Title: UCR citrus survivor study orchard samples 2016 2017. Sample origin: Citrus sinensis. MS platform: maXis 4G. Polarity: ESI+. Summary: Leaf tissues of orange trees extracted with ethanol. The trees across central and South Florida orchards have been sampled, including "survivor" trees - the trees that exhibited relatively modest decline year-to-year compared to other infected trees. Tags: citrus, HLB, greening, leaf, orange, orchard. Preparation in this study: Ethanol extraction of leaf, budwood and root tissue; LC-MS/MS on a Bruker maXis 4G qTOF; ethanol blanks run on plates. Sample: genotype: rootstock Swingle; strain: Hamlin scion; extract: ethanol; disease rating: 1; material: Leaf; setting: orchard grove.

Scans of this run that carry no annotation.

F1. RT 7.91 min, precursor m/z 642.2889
|mz|Abund|
|---:|---:|
|274.916|4|
|369.845|4|
|370.882|4|
|435.079|4|
|435.842|4|
|437.167|4|
|464.191|7|
|467.335|4|
|528.217|23|
|529.229|21|
|530.229|5|
|542.236|4|
|564.236|4|
|568.259|5|
|568.486|5|
|572.513|4|
|578.787|5|
|595.952|4|
|621.015|7|
|639.430|5|
|639.880|5|
|642.291|100|

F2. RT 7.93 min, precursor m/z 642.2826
|mz|Abund|
|---:|---:|
|165.127|5|
|226.152|4|
|227.203|5|
|228.068|5|
|255.237|5|
|262.010|5|
|305.248|5|
|322.889|5|
|402.831|4|
|408.372|6|
|524.790|6|
|528.216|10|
|529.232|14|
|531.197|5|
|541.084|4|
|542.247|10|
|546.320|5|
|547.360|6|
|566.446|6|
|568.251|5|
|639.801|4|
|642.287|100|

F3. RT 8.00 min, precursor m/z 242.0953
|mz|Abund|
|---:|---:|
|154.047|13|
|159.045|20|
|159.091|13|
|173.057|12|
|176.982|12|
|177.041|37|
|179.049|13|
|182.041|11|
|183.078|11|
|189.052|19|
|192.048|14|
|199.993|11|
|200.058|23|
|210.075|36|
|211.070|18|
|218.032|18|
|219.078|100|
|222.075|11|
|224.081|11|
|232.266|11|
|233.092|14|
|233.134|12|

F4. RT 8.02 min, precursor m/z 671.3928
|mz|Abund|
|---:|---:|
|81.029|5|
|125.056|12|
|135.117|2|
|183.097|3|
|243.174|18|
|244.178|5|
|261.184|4|
|327.171|2|
|328.167|2|
|333.022|2|
|345.240|57|
|346.244|34|
|349.104|8|
|349.143|100|
|350.142|16|
|363.834|3|
|486.104|2|
|494.854|3|
|540.774|3|
|555.036|3|
|590.725|3|
|605.057|3|

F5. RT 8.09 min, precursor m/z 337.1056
|mz|Abund|
|---:|---:|
|90.978|7|
|132.904|6|
|135.119|6|
|166.084|9|
|175.144|7|
|221.071|6|
|252.928|8|
|261.059|6|
|273.137|7|
|281.086|6|
|289.236|11|
|290.904|7|
|291.107|9|
|293.902|6|
|294.918|8|
|308.176|8|
|314.192|12|
|314.926|5|
|315.187|7|
|319.075|8|
|320.253|7|
|337.105|100|

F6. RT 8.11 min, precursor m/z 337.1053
|mz|Abund|
|---:|---:|
|132.927|6|
|151.111|21|
|154.947|9|
|177.047|8|
|205.047|8|
|210.876|8|
|213.051|9|
|225.148|8|
|227.071|13|
|242.914|9|
|254.106|13|
|260.104|8|
|293.894|8|
|294.065|8|
|294.893|8|
|312.000|14|
|315.885|10|
|316.026|13|
|327.927|7|
|331.188|10|
|333.061|10|
|337.102|100|

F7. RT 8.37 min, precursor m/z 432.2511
|mz|Abund|
|---:|---:|
|93.072|13|
|105.074|12|
|142.077|16|
|226.948|13|
|245.082|12|
|248.949|14|
|291.190|11|
|293.134|12|
|303.874|11|
|315.166|13|
|319.187|11|
|335.198|15|
|337.392|11|
|349.174|13|
|367.178|15|
|368.872|20|
|385.196|16|
|387.866|13|
|421.234|23|
|421.725|15|
|430.232|29|
|432.248|100|

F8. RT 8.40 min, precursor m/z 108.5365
|mz|Abund|
|---:|---:|
|87.006|9|
|96.009|17|
|98.512|100|
|104.524|10|
|106.648|4|

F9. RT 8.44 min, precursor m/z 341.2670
|mz|Abund|
|---:|---:|
|99.989|4|
|163.077|9|
|174.996|6|
|178.934|5|
|230.928|4|
|247.121|4|
|248.961|4|
|260.932|4|
|271.152|3|
|276.913|4|
|279.233|6|
|288.883|4|
|299.915|6|
|301.860|4|
|303.127|5|
|306.732|4|
|313.129|3|
|318.958|5|
|322.102|4|
|330.353|4|
|337.386|5|
|341.268|100|

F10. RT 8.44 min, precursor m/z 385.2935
|mz|Abund|
|---:|---:|
|81.068|6|
|156.058|5|
|157.011|5|
|185.173|6|
|191.142|5|
|198.058|6|
|238.969|5|
|292.890|5|
|300.091|6|
|302.115|7|
|305.368|5|
|314.391|5|
|319.009|5|
|331.081|9|
|332.899|6|
|341.310|6|
|346.242|6|
|347.951|5|
|361.066|6|
|364.247|6|
|368.869|5|
|385.293|100|

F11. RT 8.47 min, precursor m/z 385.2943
|mz|Abund|
|---:|---:|
|232.934|11|
|233.088|12|
|274.068|10|
|285.186|18|
|299.029|18|
|306.904|12|
|309.097|10|
|320.883|10|
|323.103|10|
|330.385|10|
|331.084|10|
|334.869|11|
|336.869|12|
|344.361|15|
|356.393|12|
|365.920|14|
|366.123|13|
|371.731|11|
|372.106|26|
|383.160|12|
|383.345|34|
|385.294|100|

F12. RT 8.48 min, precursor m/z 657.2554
|mz|Abund|
|---:|---:|
|439.141|15|
|441.189|11|
|442.197|10|
|454.167|5|
|467.172|5|
|468.181|17|
|469.186|6|
|481.149|6|
|482.155|6|
|496.185|5|
|498.175|6|
|527.197|6|
|541.203|7|
|569.240|28|
|570.238|15|
|597.235|76|
|598.150|5|
|598.238|43|
|599.237|17|
|629.252|6|
|630.268|7|
|657.256|100|

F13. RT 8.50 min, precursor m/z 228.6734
|mz|Abund|
|---:|---:|
|85.881|18|
|121.973|25|
|132.083|18|
|134.102|26|
|140.103|30|
|154.114|18|
|159.048|31|
|163.088|20|
|175.042|100|
|176.040|30|
|183.080|18|
|185.107|20|
|185.123|37|
|186.965|40|
|187.040|56|
|192.124|23|
|193.126|55|
|207.144|90|
|213.049|35|
|213.110|19|
|214.063|40|
|224.061|34|

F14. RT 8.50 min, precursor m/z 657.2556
|mz|Abund|
|---:|---:|
|389.852|12|
|446.257|12|
|467.127|11|
|467.175|17|
|470.189|11|
|474.210|17|
|502.171|13|
|525.118|11|
|528.531|13|
|569.241|11|
|570.243|36|
|571.216|17|
|574.742|11|
|575.659|15|
|596.580|13|
|597.232|45|
|598.243|39|
|599.232|21|
|606.300|14|
|611.989|15|
|654.304|15|
|657.263|100|

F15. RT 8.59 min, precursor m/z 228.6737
|mz|Abund|
|---:|---:|
|78.085|15|
|145.066|15|
|147.015|11|
|147.045|10|
|154.113|30|
|159.047|17|
|163.083|11|
|171.098|13|
|173.059|11|
|175.041|79|
|176.040|26|
|181.948|19|
|185.046|10|
|187.040|14|
|193.128|21|
|194.975|14|
|200.045|20|
|201.060|15|
|201.094|28|
|207.143|100|
|213.053|24|
|214.156|12|

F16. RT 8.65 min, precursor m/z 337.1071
|mz|Abund|
|---:|---:|
|109.102|10|
|136.013|9|
|160.011|7|
|200.931|10|
|223.008|9|
|229.092|5|
|237.030|6|
|259.889|7|
|262.928|7|
|281.898|5|
|287.044|6|
|290.990|7|
|294.919|5|
|297.895|7|
|306.910|7|
|308.909|5|
|312.916|5|
|327.869|7|
|327.979|7|
|335.282|4|
|337.108|100|

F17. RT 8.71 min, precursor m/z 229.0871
|mz|Abund|
|---:|---:|
|123.047|3|
|155.087|3|
|158.024|3|
|159.046|9|
|171.046|3|
|173.028|3|
|175.039|24|
|175.873|3|
|185.074|3|
|186.983|3|
|187.042|10|
|189.059|3|
|193.062|3|
|199.043|3|
|200.048|5|
|203.064|3|
|210.984|3|
|213.052|4|
|214.059|5|
|224.923|3|
|225.260|3|
|229.088|100|

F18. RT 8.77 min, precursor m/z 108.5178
|mz|Abund|
|---:|---:|
|87.006|8|
|98.017|23|
|98.512|100|

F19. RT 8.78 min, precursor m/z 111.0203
|mz|Abund|
|---:|---:|
|77.997|23|
|79.017|45|
|82.996|54|
|87.006|71|
|88.023|27|
|89.081|14|
|96.012|29|
|97.012|29|
|97.029|35|
|100.005|35|
|101.012|51|
|105.014|35|
|105.997|22|
|106.015|100|
|107.013|33|

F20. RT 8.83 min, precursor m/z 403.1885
|mz|Abund|
|---:|---:|
|80.943|8|
|148.982|7|
|196.953|12|
|210.907|8|
|230.941|7|
|244.934|7|
|250.871|9|
|256.940|7|
|271.204|12|
|323.019|7|
|334.069|6|
|339.403|7|
|343.170|7|
|351.238|7|
|356.990|9|
|368.862|6|
|369.888|12|
|370.807|8|
|376.368|7|
|385.265|8|
|388.896|9|
|403.192|100|

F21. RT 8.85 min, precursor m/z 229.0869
|mz|Abund|
|---:|---:|
|96.091|2|
|114.962|2|
|119.973|2|
|143.049|2|
|159.046|7|
|160.043|5|
|165.079|3|
|173.098|4|
|175.040|28|
|181.952|3|
|187.040|11|
|187.964|4|
|188.080|3|
|189.059|3|
|199.057|2|
|201.087|4|
|204.963|3|
|211.078|3|
|213.058|6|
|214.062|10|
|226.953|3|
|229.088|100|

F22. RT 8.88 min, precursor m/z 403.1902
|mz|Abund|
|---:|---:|
|109.091|14|
|183.182|24|
|197.916|14|
|217.998|14|
|223.945|15|
|229.082|10|
|241.221|20|
|248.275|13|
|332.893|14|
|342.217|15|
|343.237|11|
|352.068|11|
|352.926|10|
|353.849|14|
|354.349|11|
|362.906|10|
|364.722|11|
|378.709|14|
|379.069|18|
|401.121|15|
|401.324|23|
|403.192|100|

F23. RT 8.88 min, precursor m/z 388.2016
|mz|Abund|
|---:|---:|
|159.123|14|
|187.099|14|
|213.082|16|
|227.963|11|
|241.219|51|
|279.084|11|
|297.097|13|
|301.826|11|
|315.114|12|
|318.872|12|
|322.984|18|
|330.992|12|
|333.840|12|
|335.184|11|
|335.869|11|
|338.861|12|
|345.995|14|
|354.185|14|
|364.857|13|
|369.901|12|
|371.388|12|
|388.203|100|

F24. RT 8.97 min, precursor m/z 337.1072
|mz|Abund|
|---:|---:|
|163.993|5|
|170.967|16|
|171.011|7|
|221.154|12|
|225.058|8|
|246.050|9|
|260.105|10|
|265.137|6|
|268.863|8|
|294.699|11|
|307.961|8|
|308.921|10|
|317.170|10|
|321.207|15|
|321.238|6|
|322.251|17|
|330.920|7|
|337.107|100|

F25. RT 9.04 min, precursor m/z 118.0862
|mz|Abund|
|---:|---:|
|94.943|6|
|118.088|100|

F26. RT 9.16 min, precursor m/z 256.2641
|mz|Abund|
|---:|---:|
|149.001|13|
|188.047|13|
|189.052|14|
|201.956|19|
|202.029|13|
|205.050|17|
|212.146|16|
|220.078|17|
|223.820|16|
|223.928|21|
|227.075|39|
|229.053|56|
|229.131|14|
|234.940|35|
|237.948|16|
|241.074|17|
|242.985|13|
|243.068|24|
|244.079|26|
|252.953|48|
|253.948|14|
|256.267|100|

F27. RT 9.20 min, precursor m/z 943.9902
|mz|Abund|
|---:|---:|
|250.968|11|
|428.871|10|
|464.804|9|
|477.730|9|
|521.216|8|
|582.714|11|
|591.730|8|
|662.785|13|
|708.660|8|
|711.145|8|
|726.344|8|
|728.677|8|
|739.607|8|
|749.810|10|
|792.614|9|
|805.630|9|
|863.419|8|
|886.802|9|
|901.170|10|
|902.055|13|
|919.016|12|
|943.999|100|

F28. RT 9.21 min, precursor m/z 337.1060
|mz|Abund|
|---:|---:|
|158.930|12|
|174.986|9|
|191.182|10|
|217.066|7|
|218.907|4|
|226.222|7|
|250.947|5|
|270.916|11|
|275.947|9|
|281.893|9|
|288.887|9|
|289.877|9|
|291.028|12|
|305.086|8|
|308.835|14|
|308.874|9|
|308.903|5|
|318.393|10|
|327.922|6|
|328.900|13|
|335.199|14|
|337.106|100|

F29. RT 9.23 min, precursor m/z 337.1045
|mz|Abund|
|---:|---:|
|90.974|9|
|110.976|8|
|136.931|9|
|142.124|11|
|174.991|8|
|184.935|6|
|194.918|5|
|197.143|10|
|199.930|15|
|212.927|9|
|224.936|8|
|241.937|7|
|256.891|9|
|260.137|5|
|266.914|9|
|283.179|9|
|290.903|13|
|290.928|18|
|308.917|7|
|321.058|9|
|335.228|6|
|337.105|100|

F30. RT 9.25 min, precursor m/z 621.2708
|mz|Abund|
|---:|---:|
|181.129|5|
|198.849|5|
|224.158|5|
|287.793|5|
|312.008|12|
|419.934|6|
|431.189|10|
|446.208|10|
|461.201|9|
|462.170|8|
|462.206|5|
|475.247|6|
|519.230|7|
|521.261|6|
|547.224|7|
|548.245|8|
|552.796|5|
|577.272|8|
|593.279|5|
|603.890|4|
|618.421|5|
|621.273|100|

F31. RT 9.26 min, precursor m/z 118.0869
|mz|Abund|
|---:|---:|
|116.971|10|
|117.951|5|
|117.982|17|
|118.086|100|
|118.126|6|

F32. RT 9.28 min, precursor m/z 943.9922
|mz|Abund|
|---:|---:|
|95.053|15|
|181.066|15|
|307.041|18|
|403.306|10|
|418.450|10|
|442.490|11|
|495.228|14|
|523.754|18|
|627.771|11|
|691.735|10|
|713.708|10|
|740.644|13|
|776.351|16|
|778.289|12|
|810.666|13|
|831.616|13|
|841.675|12|
|860.785|12|
|877.025|10|
|880.034|12|
|940.350|11|
|943.997|100|

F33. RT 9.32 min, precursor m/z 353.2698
|mz|Abund|
|---:|---:|
|203.126|3|
|203.181|5|
|209.170|3|
|212.041|5|
|229.087|5|
|259.098|3|
|260.884|3|
|275.835|3|
|282.052|3|
|283.906|3|
|295.195|4|
|314.197|3|
|322.687|4|
|331.224|3|
|331.296|7|
|332.211|4|
|333.741|6|
|336.871|5|
|339.835|6|
|339.895|4|
|351.066|5|
|353.269|100|

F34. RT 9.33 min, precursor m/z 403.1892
|mz|Abund|
|---:|---:|
|136.060|6|
|142.999|4|
|195.057|5|
|203.039|4|
|204.122|4|
|208.073|3|
|261.030|4|
|291.106|4|
|293.096|7|
|309.211|6|
|311.087|5|
|319.093|3|
|334.117|11|
|335.125|71|
|336.131|9|
|337.128|4|
|341.878|4|
|350.771|10|
|382.297|3|
|397.786|4|
|398.821|4|
|403.193|100|

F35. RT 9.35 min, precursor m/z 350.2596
|mz|Abund|
|---:|---:|
|90.975|6|
|97.099|5|
|109.100|6|
|136.006|5|
|149.008|3|
|165.073|5|
|167.021|4|
|208.956|5|
|213.062|7|
|230.988|11|
|231.145|8|
|239.122|5|
|240.149|4|
|292.122|5|
|305.027|4|
|313.281|13|
|314.280|6|
|331.213|21|
|331.282|25|
|332.252|4|
|337.222|5|
|350.258|100|

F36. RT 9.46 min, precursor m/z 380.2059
|mz|Abund|
|---:|---:|
|86.030|14|
|207.134|20|
|210.939|13|
|257.074|15|
|269.854|13|
|281.105|31|
|282.111|16|
|298.839|13|
|299.120|29|
|300.117|23|
|300.903|15|
|310.898|18|
|313.138|23|
|318.991|15|
|335.107|15|
|336.893|21|
|345.218|15|
|356.981|15|
|369.894|15|
|371.103|15|
|375.679|17|
|380.203|100|

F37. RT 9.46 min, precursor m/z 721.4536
|mz|Abund|
|---:|---:|
|121.061|8|
|171.125|11|
|261.220|10|
|281.178|60|
|282.178|13|
|335.231|14|
|335.261|54|
|336.260|12|
|383.319|10|
|408.869|12|
|452.422|9|
|512.278|9|
|517.604|9|
|541.390|100|
|542.390|21|
|544.413|12|
|559.406|18|
|560.429|9|
|563.700|9|
|654.429|13|
|677.008|10|
|695.520|16|

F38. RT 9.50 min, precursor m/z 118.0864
|mz|Abund|
|---:|---:|
|94.946|5|
|118.086|100|

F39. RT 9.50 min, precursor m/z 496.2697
|mz|Abund|
|---:|---:|
|93.069|6|
|135.115|7|
|189.006|7|
|228.063|7|
|259.204|10|
|296.905|6|
|317.175|10|
|333.166|8|
|335.186|15|
|344.855|6|
|345.138|7|
|351.186|9|
|360.368|8|
|373.202|8|
|455.733|6|
|487.266|100|
|487.701|7|
|487.767|43|
|488.125|7|
|488.269|18|
|489.270|8|
|496.263|8|

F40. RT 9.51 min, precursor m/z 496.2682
|mz|Abund|
|---:|---:|
|238.114|4|
|308.916|5|
|311.062|5|
|317.181|6|
|319.145|5|
|320.347|5|
|333.180|12|
|335.187|9|
|336.195|7|
|359.018|5|
|406.734|7|
|414.472|4|
|454.244|5|
|466.239|5|
|487.201|10|
|487.265|100|
|487.688|6|
|487.764|57|
|488.268|8|
|488.717|4|
|493.278|5|
|496.266|19|

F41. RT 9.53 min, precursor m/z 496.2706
|mz|Abund|
|---:|---:|
|121.105|9|
|158.999|15|
|187.144|6|
|263.165|6|
|313.143|8|
|317.181|11|
|318.190|7|
|335.190|9|
|349.164|6|
|351.189|6|
|356.667|6|
|365.118|6|
|434.866|6|
|453.962|6|
|454.747|11|
|483.056|6|
|487.263|100|
|487.764|37|
|488.268|20|
|489.265|7|
|493.275|7|
|496.268|11|

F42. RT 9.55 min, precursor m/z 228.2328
|mz|Abund|
|---:|---:|
|97.992|49|
|143.046|48|
|145.935|38|
|155.080|38|
|158.074|35|
|159.044|52|
|164.926|42|
|169.068|51|
|175.039|75|
|184.130|36|
|185.086|39|
|187.022|57|
|187.059|46|
|191.947|45|
|192.948|48|
|201.053|100|
|204.155|41|
|204.967|42|
|214.057|83|
|218.934|62|
|222.935|71|
|228.235|78|

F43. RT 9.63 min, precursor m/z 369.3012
|mz|Abund|
|---:|---:|
|148.071|8|
|178.999|9|
|221.195|8|
|234.890|7|
|265.137|11|
|298.925|10|
|301.053|10|
|303.040|10|
|306.926|14|
|317.189|9|
|317.379|13|
|329.981|8|
|330.857|7|
|334.875|16|
|339.151|10|
|339.395|11|
|339.658|8|
|346.865|8|
|348.008|11|
|350.387|9|
|357.089|10|
|369.297|100|

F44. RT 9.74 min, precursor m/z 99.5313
|mz|Abund|
|---:|---:|
|88.020|91|
|96.010|58|
|97.011|58|
|97.033|100|

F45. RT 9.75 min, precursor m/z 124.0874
|mz|Abund|
|---:|---:|
|123.096|19|
|123.893|5|
|124.010|6|
|124.087|100|

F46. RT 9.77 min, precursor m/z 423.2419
|mz|Abund|
|---:|---:|
|149.017|10|
|227.032|11|
|232.929|11|
|251.092|14|
|255.091|14|
|276.210|11|
|282.860|13|
|287.120|18|
|290.897|12|
|298.103|11|
|299.119|12|
|335.193|26|
|341.143|12|
|349.165|19|
|375.843|11|
|378.877|11|
|379.352|14|
|382.210|16|
|385.183|18|
|390.235|12|
|400.733|12|
|423.238|100|

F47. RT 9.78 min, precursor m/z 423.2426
|mz|Abund|
|---:|---:|
|149.105|7|
|243.089|13|
|267.095|15|
|269.103|8|
|271.121|9|
|284.145|9|
|285.098|13|
|286.107|7|
|287.120|9|
|299.118|9|
|335.268|14|
|338.047|9|
|363.873|9|
|367.183|27|
|368.183|7|
|382.184|9|
|382.216|13|
|382.699|8|
|384.828|7|
|395.958|9|
|420.690|7|
|423.244|100|

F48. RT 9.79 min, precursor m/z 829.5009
|mz|Abund|
|---:|---:|
|166.984|4|
|270.179|5|
|313.214|4|
|339.197|5|
|367.190|4|
|368.265|4|
|398.400|6|
|510.090|5|
|519.300|5|
|551.289|7|
|553.089|5|
|610.454|7|
|628.457|4|
|632.786|4|
|635.581|4|
|667.428|4|
|724.948|4|
|808.509|4|
|825.965|19|
|826.966|7|
|827.960|11|
|829.507|100|

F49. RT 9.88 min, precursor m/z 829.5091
|mz|Abund|
|---:|---:|
|116.060|7|
|192.004|7|
|243.205|7|
|469.186|7|
|507.412|8|
|519.282|8|
|524.498|6|
|529.384|6|
|530.384|6|
|549.955|8|
|551.277|7|
|651.448|8|
|652.540|6|
|660.711|7|
|693.951|6|
|747.420|10|
|749.809|6|
|797.181|7|
|825.969|11|
|826.473|7|
|827.487|7|
|829.508|100|

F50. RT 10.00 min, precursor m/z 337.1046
|mz|Abund|
|---:|---:|
|129.056|10|
|159.029|14|
|181.038|12|
|191.149|10|
|193.117|10|
|198.047|12|
|203.023|35|
|221.029|14|
|227.938|11|
|241.206|13|
|242.218|27|
|245.142|20|
|261.063|21|
|288.896|13|
|289.868|10|
|295.893|11|
|307.900|10|
|321.053|12|
|327.915|12|
|335.185|100|
|335.253|11|
|337.101|77|

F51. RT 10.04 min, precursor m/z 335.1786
|mz|Abund|
|---:|---:|
|95.085|9|
|119.083|11|
|137.130|9|
|139.007|10|
|149.061|18|
|177.047|10|
|179.182|12|
|198.190|9|
|213.045|14|
|236.116|9|
|241.218|37|
|251.152|9|
|261.067|40|
|273.916|11|
|279.071|22|
|298.897|10|
|310.870|22|
|317.287|26|
|319.363|11|
|326.904|17|
|331.219|12|
|335.179|100|

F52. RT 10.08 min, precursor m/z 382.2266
|mz|Abund|
|---:|---:|
|131.002|14|
|178.079|12|
|183.048|10|
|229.149|11|
|241.079|15|
|258.084|11|
|286.889|8|
|295.194|9|
|309.055|10|
|312.386|8|
|313.208|45|
|314.211|14|
|314.890|9|
|331.219|100|
|332.236|18|
|339.027|12|
|349.224|25|
|360.199|11|
|366.888|9|
|372.866|12|
|374.842|10|
|380.006|13|

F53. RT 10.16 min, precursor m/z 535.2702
|mz|Abund|
|---:|---:|
|284.999|3|
|350.791|3|
|382.872|3|
|400.862|3|
|405.202|3|
|419.207|4|
|420.216|3|
|423.081|3|
|428.726|3|
|428.833|3|
|434.251|7|
|435.258|5|
|436.266|5|
|447.223|17|
|448.221|3|
|471.000|3|
|488.779|3|
|495.839|3|
|506.233|3|
|508.272|4|
|512.031|3|
|535.271|100|

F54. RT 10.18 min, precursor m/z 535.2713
|mz|Abund|
|---:|---:|
|207.031|4|
|242.096|5|
|299.063|5|
|311.982|4|
|321.110|6|
|340.182|4|
|419.188|4|
|419.224|9|
|420.223|7|
|421.223|4|
|433.201|13|
|447.223|12|
|448.215|5|
|487.113|4|
|496.979|4|
|507.269|7|
|508.274|5|
|511.176|6|
|520.016|4|
|532.774|5|
|533.405|5|
|535.275|100|

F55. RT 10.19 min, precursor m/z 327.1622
|mz|Abund|
|---:|---:|
|83.087|14|
|115.961|10|
|149.136|12|
|171.014|10|
|186.062|13|
|201.049|18|
|213.066|16|
|238.924|16|
|239.073|18|
|241.051|14|
|242.054|11|
|243.882|10|
|253.084|19|
|258.889|14|
|259.095|12|
|263.896|21|
|270.085|10|
|271.069|13|
|271.092|10|
|284.912|10|
|305.962|14|
|327.165|100|

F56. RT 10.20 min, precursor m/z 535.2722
|mz|Abund|
|---:|---:|
|180.079|9|
|215.010|11|
|243.099|9|
|267.086|9|
|276.860|12|
|278.694|9|
|288.077|10|
|299.057|10|
|347.164|13|
|355.067|12|
|361.933|17|
|366.912|12|
|368.866|10|
|371.095|12|
|420.840|19|
|433.208|11|
|434.240|13|
|435.257|13|
|447.224|16|
|473.307|10|
|504.064|9|
|535.274|100|

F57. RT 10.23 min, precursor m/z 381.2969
|mz|Abund|
|---:|---:|
|83.090|63|
|85.093|42|
|98.976|48|
|109.110|58|
|135.119|42|
|137.030|100|
|167.030|60|
|207.974|48|
|225.088|54|
|227.077|46|
|230.110|58|
|232.096|52|
|263.924|75|
|264.871|46|
|266.027|50|
|306.160|48|
|340.259|54|
|359.247|48|
|365.064|48|
|371.346|48|
|378.788|85|
|379.295|56|

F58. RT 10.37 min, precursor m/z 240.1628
|mz|Abund|
|---:|---:|
|83.087|7|
|85.105|8|
|95.081|9|
|109.101|15|
|113.994|6|
|119.004|6|
|124.116|6|
|131.001|58|
|137.117|8|
|149.014|76|
|167.021|37|
|171.014|6|
|172.028|7|
|173.060|6|
|208.138|9|
|213.165|7|
|217.145|56|
|217.835|9|
|226.152|100|
|228.929|9|
|229.161|11|
|233.947|9|

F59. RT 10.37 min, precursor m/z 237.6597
|mz|Abund|
|---:|---:|
|81.069|7|
|82.075|12|
|95.084|10|
|121.998|12|
|123.114|4|
|125.135|10|
|131.008|9|
|137.014|4|
|149.016|42|
|167.025|44|
|190.045|6|
|213.874|9|
|213.915|10|
|217.148|72|
|220.067|10|
|226.155|100|
|233.939|9|
|236.110|7|

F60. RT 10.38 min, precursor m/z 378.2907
|mz|Abund|
|---:|---:|
|81.070|4|
|85.104|3|
|99.119|2|
|112.028|8|
|121.034|3|
|131.003|5|
|149.011|5|
|167.020|2|
|223.048|12|
|245.158|6|
|267.267|10|
|268.273|3|
|285.284|3|
|323.230|3|
|341.239|13|
|341.306|16|
|342.239|2|
|342.310|8|
|359.247|22|
|359.317|5|
|360.246|3|
|378.294|100|
